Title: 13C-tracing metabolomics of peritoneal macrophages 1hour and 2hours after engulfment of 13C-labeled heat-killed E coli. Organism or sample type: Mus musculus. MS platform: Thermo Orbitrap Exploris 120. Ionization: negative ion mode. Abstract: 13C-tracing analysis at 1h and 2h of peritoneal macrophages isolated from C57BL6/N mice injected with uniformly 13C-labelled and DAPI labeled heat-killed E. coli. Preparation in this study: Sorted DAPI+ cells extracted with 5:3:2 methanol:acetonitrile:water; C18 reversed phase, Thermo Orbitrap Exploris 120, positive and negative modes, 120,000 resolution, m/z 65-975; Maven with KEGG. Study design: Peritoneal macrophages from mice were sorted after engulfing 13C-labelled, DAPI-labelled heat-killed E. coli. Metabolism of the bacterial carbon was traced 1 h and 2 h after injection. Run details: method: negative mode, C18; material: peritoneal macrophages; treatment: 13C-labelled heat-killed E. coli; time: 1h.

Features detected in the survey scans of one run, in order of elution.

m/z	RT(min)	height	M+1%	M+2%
121.030	1.83	3.0e5	-	-
115.076	1.83	2.1e5	-	-
391.197	1.83	7.6e4	-	-
303.991	1.83	7.4e4	-	-
378.021	1.83	6.9e4	-	-
559.276	1.83	6.1e4	-	-
318.980	1.83	2.6e5	-	-
362.970	1.83	2.2e5	-	-
305.161	1.83	1.8e5	-	-
633.149	1.83	1.7e5	-	-
773.309	1.83	1.4e5	-	-
569.201	1.83	1.3e5	-	-
596.220	1.83	1.0e5	-	-
333.156	1.83	1.0e5	-	-
331.972	1.83	8.8e4	-	-
482.756	1.83	6.4e4	-	-
249.153	1.84	1.8e5	-	-
307.065	1.84	1.6e5	-	-
273.171	1.84	1.1e5	-	-
338.060	1.84	7.7e4	-	-
247.155	1.84	6.9e4	-	-
211.127	1.84	4.7e5	-	-
215.092	1.84	4.4e5	-	-
297.065	1.84	1.5e5	-	-
279.127	1.84	1.2e5	-	-
325.148	1.84	8.4e4	-	-
147.019	1.84	8.0e4	-	-
195.103	1.84	6.7e4	-	-
114.934	1.85	4.5e5	-	-
447.135	1.85	2.7e5	-	-
118.927	1.85	2.6e5	-	-
129.056	1.85	1.6e5	-	-
331.142	1.85	1.1e5	-	-
318.134	1.85	9.0e4	-	-
271.119	1.85	8.6e4	-	-
104.954	1.85	6.3e4	-	-
135.045	1.85	1.8e5	-	-
102.957	1.85	1.4e5	-	-
363.202	1.85	1.2e5	-	-
363.943	1.85	1.0e5	-	-
